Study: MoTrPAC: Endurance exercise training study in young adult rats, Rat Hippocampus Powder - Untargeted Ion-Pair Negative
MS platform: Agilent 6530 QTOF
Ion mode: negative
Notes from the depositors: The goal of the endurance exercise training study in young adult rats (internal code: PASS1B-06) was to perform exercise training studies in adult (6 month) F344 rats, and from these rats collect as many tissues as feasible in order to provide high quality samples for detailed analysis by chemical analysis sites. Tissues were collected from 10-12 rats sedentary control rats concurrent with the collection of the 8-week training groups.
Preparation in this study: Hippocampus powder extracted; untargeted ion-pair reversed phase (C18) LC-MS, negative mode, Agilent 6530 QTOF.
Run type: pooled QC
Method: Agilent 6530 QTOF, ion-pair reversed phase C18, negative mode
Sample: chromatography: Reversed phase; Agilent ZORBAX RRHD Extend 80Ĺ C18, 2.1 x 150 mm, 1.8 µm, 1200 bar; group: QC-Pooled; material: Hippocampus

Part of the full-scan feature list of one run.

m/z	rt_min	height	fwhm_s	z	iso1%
1059.165	10.38	1.3e3	4	1	84
289.067	10.40	6.0e3	4	-	-
1021.173	10.40	5.3e3	7	1	35
667.108	10.40	4.6e3	7	1	29
146.046	10.40	4.1e3	5	-	-
1078.168	10.40	3.7e3	5	1	58
643.080	10.40	3.5e3	7	-	-
941.212	10.40	3.4e3	4	-	-
991.135	10.40	3.2e3	6	1	30
1075.186	10.40	3.0e3	6	1	50
347.109	10.40	2.3e3	9	-	-
963.195	10.40	2.0e3	4	-	-
1015.166	10.40	2.0e3	5	-	-
550.108	10.40	1.8e3	6	-	-
848.058	10.40	1.6e3	5	-	-
717.085	10.40	1.6e3	6	-	-
969.152	10.40	1.5e3	5	-	-
97.451	10.40	1.4e3	5	-	-
1100.151	10.40	1.3e3	6	-	-
647.186	10.40	1.3e3	4	-	-
650.146	10.42	5.7e3	7	-	-
68.329	10.42	5.6e3	7	-	-
727.131	10.42	5.0e3	5	-	-
993.178	10.42	5.0e3	6	1	52
128.035	10.42	4.9e3	4	-	-
96.010	10.42	4.4e3	5	-	-
68.412	10.42	4.4e3	5	-	-
749.114	10.42	4.1e3	5	1	35
401.056	10.42	3.8e3	6	-	-
949.210	10.42	3.8e3	4	1	38
730.114	10.42	3.4e3	9	1	47
1056.185	10.42	3.4e3	6	1	60
95.255	10.42	2.9e3	5	-	-
226.036	10.42	2.5e3	5	-	-
933.244	10.42	2.2e3	4	1	44
407.069	10.42	2.2e3	6	-	-
976.216	10.42	2.0e3	6	-	-
95.542	10.42	1.9e3	5	-	-
95.159	10.42	1.8e3	5	-	-
691.139	10.42	1.7e3	9	-	-
1053.197	10.42	1.7e3	8	-	-
68.208	10.42	1.6e3	5	-	-
423.039	10.42	1.6e3	6	-	-
1097.169	10.42	1.6e3	8	-	-
573.189	10.42	1.5e3	7	-	-
998.198	10.42	1.4e3	5	-	-
1003.198	10.42	1.3e3	6	-	-
1158.142	10.42	1.3e3	5	1	66
68.079	10.43	6.1e3	7	-	-
812.152	10.43	4.3e3	8	-	-
626.144	10.43	3.3e3	14	-	-
627.146	10.43	2.8e3	13	1	42
95.351	10.43	2.5e3	6	-	-
832.060	10.43	2.5e3	5	-	-
68.495	10.43	2.4e3	4	-	-
1138.220	10.43	2.3e3	6	1	39
95.447	10.43	2.1e3	6	-	-
739.109	10.43	2.0e3	7	1	75
69.995	10.43	2.0e3	8	-	-
728.125	10.43	1.9e3	5	1	48
67.996	10.43	1.9e3	6	-	-
663.130	10.43	1.8e3	9	1	48
69.911	10.43	1.5e3	6	-	-
666.143	10.43	1.3e3	8	-	-
672.129	10.43	1.3e3	8	-	-
68.290	10.43	1.3e3	6	-	-
823.151	10.43	1.3e3	9	-	-
613.142	10.43	1.2e3	15	-	-
695.164	10.45	3.9e3	8	1	42
661.125	10.45	2.8e3	11	-	-
662.128	10.45	2.4e3	8	-	-
1114.210	10.47	3.6e3	3	-	-
1013.177	10.47	2.0e3	6	1	75
620.081	10.47	1.4e3	6	-	-
1136.193	10.48	2.4e3	4	-	-
710.096	10.48	2.2e3	10	-	-
619.076	10.48	1.4e3	8	-	-
1116.228	10.48	1.2e3	5	-	-
810.121	10.50	4.2e3	7	1	37
587.097	10.50	3.0e3	7	-	-
731.073	10.50	2.2e3	9	-	-
1194.143	10.52	2.7e3	6	1	49
1150.177	10.52	2.2e3	5	1	66
693.187	10.52	1.4e3	6	-	-
709.090	10.53	5.9e3	11	-	-
991.084	10.53	4.2e3	7	-	-
1172.161	10.53	2.9e3	7	1	55
561.991	10.53	2.4e3	5	-	-
705.119	10.53	1.6e3	6	-	-
809.133	10.53	1.4e3	8	-	-
985.060	10.53	1.3e3	7	-	-
852.172	10.55	6.2e3	6	-	-
830.189	10.55	4.5e3	5	1	49
595.139	10.55	4.4e3	7	1	31
782.056	10.55	3.5e3	5	-	-
528.054	10.55	2.5e3	5	-	-
427.138	10.57	5.9e3	6	1	29
430.112	10.57	5.1e3	6	-	-
569.026	10.57	3.0e3	7	-	-
611.137	10.57	2.9e3	8	-	-
876.110	10.57	2.7e3	8	-	-
509.141	10.57	2.6e3	6	1	32
795.259	10.57	2.6e3	6	-	-
673.094	10.57	1.9e3	4	-	-
804.040	10.57	1.8e3	5	-	-
1013.066	10.57	1.8e3	5	-	-
937.151	10.57	1.6e3	6	1	71
874.151	10.57	1.6e3	5	-	-
515.089	10.57	1.3e3	8	-	-
445.059	10.58	4.7e3	7	1	35
494.109	10.58	2.2e3	5	-	-
654.004	10.58	1.9e3	7	-	-
485.169	10.58	1.3e3	6	-	-
410.144	10.60	2.9e3	6	-	-
632.093	10.60	1.6e3	7	-	-
347.150	10.61	1.5e3	6	-	-
622.991	10.63	4.7e3	5	-	-
218.031	10.63	3.6e3	6	-	-
686.038	10.63	2.7e3	7	-	-
707.968	10.63	1.7e3	7	-	-
909.101	10.65	1.9e3	6	-	-
645.011	10.65	1.5e3	7	-	-
533.173	10.68	2.6e3	7	-	-
887.117	10.68	2.6e3	8	1	40
521.983	10.70	6.1e3	12	1	17
558.065	10.70	4.7e3	6	-	-
146.966	10.70	4.2e3	11	-	-
891.109	10.70	2.0e3	7	1	55
497.065	10.71	3.7e3	7	-	-
1035.171	10.71	2.4e3	7	1	56
828.115	10.71	2.0e3	6	1	44
1057.152	10.71	1.8e3	5	1	43
544.048	10.73	3.2e3	7	-	-
498.069	10.73	2.5e3	6	-	-
869.129	10.73	1.4e3	8	1	51
745.031	10.73	1.3e3	8	-	-
621.037	10.75	3.3e3	8	-	-
630.085	10.75	2.7e3	7	-	-
660.014	10.75	2.6e3	8	-	-
732.104	10.75	1.4e3	9	-	-
586.095	10.75	1.2e3	5	-	-
482.962	10.76	2.7e3	8	-	-
514.039	10.78	2.3e3	7	-	-
981.076	10.80	1.6e3	5	-	-
427.024	10.80	1.4e3	9	-	-
707.079	10.81	4.4e3	6	1	31
342.045	10.81	4.1e3	6	1	12
1006.166	10.81	3.8e3	5	-	-
432.127	10.81	3.2e3	7	1	31
1028.149	10.81	3.0e3	5	1	58
419.989	10.81	2.5e3	7	-	-
641.135	10.81	1.9e3	4	-	-
1050.131	10.81	1.8e3	4	1	46
729.059	10.81	1.7e3	7	-	-
1072.110	10.81	1.3e3	4	-	-
826.013	10.81	1.3e3	4	-	-
1192.092	10.83	2.9e3	6	1	38
711.194	10.83	1.6e3	6	1	46
744.086	10.83	1.5e3	7	-	-
879.969	10.83	1.5e3	4	-	-
893.003	10.85	2.8e3	7	1	23
827.063	10.85	1.5e3	7	-	-
871.022	10.86	5.7e3	7	1	30
612.947	10.90	4.0e3	11	1	15
1078.932	10.90	3.4e3	7	1	30
603.958	10.90	3.2e3	6	-	-
1050.942	10.90	2.5e3	6	1	35
1028.003	10.90	1.6e3	5	-	-
587.980	10.90	1.6e3	12	-	-
521.007	10.91	5.2e3	7	-	-
771.946	10.91	2.6e3	5	-	-
558.900	10.91	2.5e3	10	1	34
1065.899	10.91	1.9e3	7	-	-
739.202	10.91	1.6e3	10	1	46
1122.896	10.91	1.3e3	9	-	-
793.929	10.93	1.9e3	6	-	-
634.930	10.93	1.7e3	12	-	-
1100.910	10.93	1.5e3	7	-	-
733.149	10.95	4.6e3	6	-	-
734.152	10.95	3.8e3	7	1	42
768.182	10.95	3.7e3	8	1	40
549.952	10.95	2.7e3	11	-	-
1152.205	10.95	2.6e3	7	1	47
1159.042	10.95	1.5e3	5	1	29
815.910	10.95	1.5e3	6	-	-
1181.025	10.95	1.4e3	8	-	-
885.109	10.95	1.3e3	8	1	84
264.951	10.95	1.3e3	5	-	-
750.928	10.95	1.3e3	22	-	-
756.132	10.96	1.3e3	6	-	-
790.168	10.96	1.3e3	12	-	-
674.029	10.98	3.9e3	8	1	29
804.096	11.01	1.4e3	5	-	-
432.970	11.01	1.4e3	7	-	-
662.216	11.03	1.7e3	7	1	46
663.047	11.05	1.3e3	5	-	-
449.105	11.08	2.4e3	5	1	30
683.130	11.13	4.2e3	6	1	36
705.112	11.13	1.8e3	6	-	-
146.966	11.15	6.2e3	15	-	-
772.123	11.15	1.7e3	9	-	-
784.071	11.18	1.4e3	11	-	-
84.991	11.20	2.7e3	9	-	-
194.989	11.20	2.4e3	10	-	-
395.149	11.20	1.8e3	32	-	-
99.926	11.20	1.5e3	5	-	-
178.977	11.21	4.5e3	8	-	-
132.924	11.21	4.1e3	38	-	-
443.183	11.21	2.1e3	9	1	26
130.992	11.21	1.5e3	9	-	-
241.011	11.25	1.6e3	9	-	-
327.197	11.26	5.7e3	18	1	25
1146.069	11.26	3.6e3	12	1	50
377.190	11.26	2.0e3	12	-	-
100.934	11.26	1.9e3	42	-	-
1131.101	11.26	1.7e3	10	-	-
1108.628	11.26	1.3e3	6	2	151
112.986	11.28	3.5e3	11	-	-
1097.632	11.28	1.7e3	7	2	77
1131.110	11.28	1.5e3	8	-	-
186.983	11.28	1.4e3	4	-	-
1093.659	11.30	5.1e3	6	1	35
1104.150	11.30	2.4e3	10	2	91
207.013	11.30	1.9e3	7	-	-
546.076	11.31	1.4e3	7	2	96
115.921	11.35	2.3e3	42	-	-
59.014	11.36	4.3e3	7	-	-
810.072	11.36	2.2e3	6	1	29
116.929	11.36	1.4e3	22	-	-
873.064	11.38	2.2e3	5	1	44
895.051	11.38	2.1e3	5	-	-
131.945	11.38	1.6e3	16	-	-
401.898	11.41	1.3e3	7	-	-
808.118	11.48	3.3e3	6	1	23
830.100	11.48	1.4e3	6	-	-
914.418	11.50	1.6e3	6	-	-
399.323	11.51	2.8e3	11	1	21
366.265	11.55	5.3e3	8	1	19
372.215	11.55	4.6e3	7	1	18
402.297	11.55	3.2e3	8	1	30
226.995	11.55	2.2e3	15	-	-
339.302	11.55	2.0e3	7	1	36
612.249	11.58	3.2e3	6	1	33
784.150	11.60	1.4e3	14	1	40
477.184	11.66	4.3e3	7	1	26
168.990	11.68	4.7e3	6	-	-
996.012	11.70	3.9e3	6	-	-
1051.947	11.70	2.7e3	4	-	-
955.972	11.70	2.7e3	3	-	-
1062.020	11.70	2.4e3	4	-	-
357.313	11.81	2.0e3	9	1	24
259.001	11.85	1.4e3	20	-	-
180.989	11.88	1.6e3	9	-	-
339.302	11.91	5.1e3	8	1	30
375.278	11.91	1.5e3	7	-	-
244.986	11.96	3.4e3	11	-	-
343.261	11.96	2.1e3	12	-	-
131.946	11.96	1.8e3	5	-	-
996.742	11.98	2.3e3	16	-	-
656.831	11.98	2.1e3	40	-	-
276.992	11.98	1.5e3	8	-	-
316.921	12.05	1.8e3	16	-	-
741.809	12.06	2.5e3	12	-	-
1081.720	12.06	1.6e3	31	-	-
826.787	12.08	2.0e3	32	-	-
357.312	12.10	1.9e3	10	-	-
432.271	12.11	4.9e3	8	1	22
571.854	12.11	2.0e3	33	-	-
401.899	12.11	1.8e3	11	-	-
486.876	12.11	1.7e3	27	-	-
911.764	12.13	2.2e3	32	-	-
1141.343	12.14	2.5e3	6	1	69
161.914	12.14	2.1e3	7	-	-
1163.324	12.14	1.7e3	6	1	63
1166.695	12.14	1.5e3	16	-	-
63.993	12.16	1.4e3	8	-	-
305.023	12.16	1.3e3	16	-	-
387.027	12.18	3.0e3	13	-	-
141.017	12.18	2.2e3	9	-	-
551.033	12.18	1.7e3	10	-	-
511.017	12.18	1.5e3	22	-	-
390.001	12.19	1.9e3	10	-	-
593.021	12.19	1.3e3	13	-	-
474.979	12.19	1.3e3	11	-	-
554.006	12.21	1.7e3	9	-	-
112.986	12.23	2.7e3	13	-	-
589.979	12.23	2.4e3	18	-	-
669.011	12.23	1.7e3	23	-	-
629.993	12.23	1.5e3	10	-	-
383.291	12.23	1.4e3	9	-	-
545.016	12.24	3.4e3	12	-	-
587.005	12.24	2.6e3	16	-	-
580.994	12.24	1.5e3	13	-	-
671.982	12.24	1.3e3	28	-	-
217.003	12.26	4.1e3	11	-	-
465.988	12.26	2.8e3	13	-	-
299.006	12.26	2.4e3	13	-	-
430.329	12.26	2.0e3	12	1	34
498.988	12.26	1.9e3	6	-	-
627.022	12.26	1.9e3	14	-	-
456.995	12.26	1.9e3	9	-	-
374.992	12.26	1.7e3	10	-	-
623.975	12.26	1.3e3	7	-	-
381.009	12.28	5.3e3	11	-	-
463.013	12.28	5.3e3	12	1	21
505.002	12.28	4.0e3	16	-	-
383.984	12.28	2.5e3	11	-	-
538.999	12.28	2.4e3	8	-	-
425.972	12.28	2.2e3	14	-	-
507.976	12.28	2.1e3	20	-	-
621.003	12.28	1.8e3	10	-	-
583.961	12.28	1.7e3	10	-	-
389.241	12.28	1.6e3	11	1	31
468.963	12.28	1.6e3	7	-	-
592.951	12.28	1.4e3	16	-	-
459.970	12.28	1.2e3	10	-	-
422.999	12.29	2.4e3	20	1	29
547.990	12.29	2.3e3	18	-	-
662.989	12.29	2.0e3	8	-	-
219.978	12.29	1.9e3	12	-	-
541.974	12.29	1.5e3	9	-	-
427.353	12.29	1.4e3	11	-	-
501.958	12.31	1.3e3	8	-	-
276.992	12.33	1.3e3	8	-	-
225.927	12.34	3.6e3	12	-	-
395.882	12.34	1.3e3	6	-	-
650.814	12.36	1.8e3	6	-	-
340.996	12.36	1.5e3	14	-	-
343.260	12.39	1.3e3	10	-	-
820.768	12.39	1.2e3	12	-	-
565.837	12.44	1.2e3	19	-	-
933.456	12.46	1.9e3	5	1	31
924.124	12.46	1.4e3	10	-	-
911.473	12.48	2.9e3	6	1	56
415.265	12.48	1.6e3	4	-	-
414.261	12.49	3.1e3	8	-	-
511.022	12.49	1.5e3	21	-	-
405.231	12.53	1.6e3	5	-	-
377.192	12.54	1.5e3	11	-	-
879.386	12.58	1.8e3	5	2	73
294.982	12.59	1.5e3	7	-	-
601.024	12.63	1.3e3	10	-	-
484.375	12.68	2.2e3	7	-	-
615.028	12.69	1.2e3	9	-	-
541.045	12.71	1.3e3	10	-	-
545.024	12.74	1.6e3	20	-	-
725.047	12.74	1.5e3	8	-	-
549.032	12.79	1.2e3	7	-	-
328.198	12.83	1.3e3	14	-	-
579.024	12.83	1.3e3	7	-	-
691.040	12.86	1.4e3	13	-	-
425.338	12.88	2.0e3	9	-	-
445.187	12.88	1.9e3	8	-	-
685.026	12.88	1.7e3	4	-	-
531.024	12.88	1.4e3	6	-	-
629.035	12.88	1.3e3	15	-	-
119.035	12.88	1.3e3	11	-	-
625.029	12.88	1.2e3	20	-	-
555.022	12.89	1.5e3	10	-	-
589.031	12.89	1.4e3	17	-	-
727.028	12.89	1.4e3	9	-	-
637.036	12.91	2.1e3	15	-	-
577.038	12.91	1.7e3	5	-	-
605.035	12.91	1.5e3	12	-	-
667.024	12.91	1.4e3	5	-	-
621.039	12.91	1.4e3	7	-	-
569.035	12.91	1.4e3	12	-	-
533.037	12.91	1.3e3	22	-	-
665.030	12.93	1.5e3	17	-	-
473.006	12.93	1.5e3	9	-	-
793.042	12.93	1.3e3	11	-	-
529.032	12.93	1.3e3	11	-	-
575.035	12.93	1.3e3	25	-	-
733.044	12.94	1.6e3	8	-	-
581.032	12.96	1.4e3	14	-	-
833.040	12.96	1.3e3	9	-	-
474.979	12.96	1.3e3	15	-	-
505.015	12.98	1.9e3	26	-	-
596.010	12.98	1.3e3	8	-	-
773.042	12.98	1.3e3	16	-	-
799.034	12.98	1.2e3	13	-	-
635.036	12.99	2.0e3	17	-	-
697.034	12.99	1.8e3	15	-	-
663.034	12.99	1.7e3	17	-	-
791.044	12.99	1.6e3	13	-	-
428.276	12.99	1.6e3	6	-	-
711.049	12.99	1.5e3	9	-	-
559.022	12.99	1.4e3	6	-	-
565.032	12.99	1.3e3	20	1	52
558.328	13.01	2.4e3	7	-	-
627.027	13.01	2.1e3	15	-	-
555.354	13.01	1.9e3	6	-	-
649.038	13.01	1.7e3	4	1	55
721.030	13.01	1.6e3	22	-	-
639.027	13.01	1.5e3	12	-	-
825.038	13.01	1.5e3	18	-	-
739.031	13.01	1.4e3	14	-	-
742.029	13.01	1.3e3	5	-	-
665.046	13.03	1.6e3	12	-	-
771.046	13.03	1.4e3	12	-	-
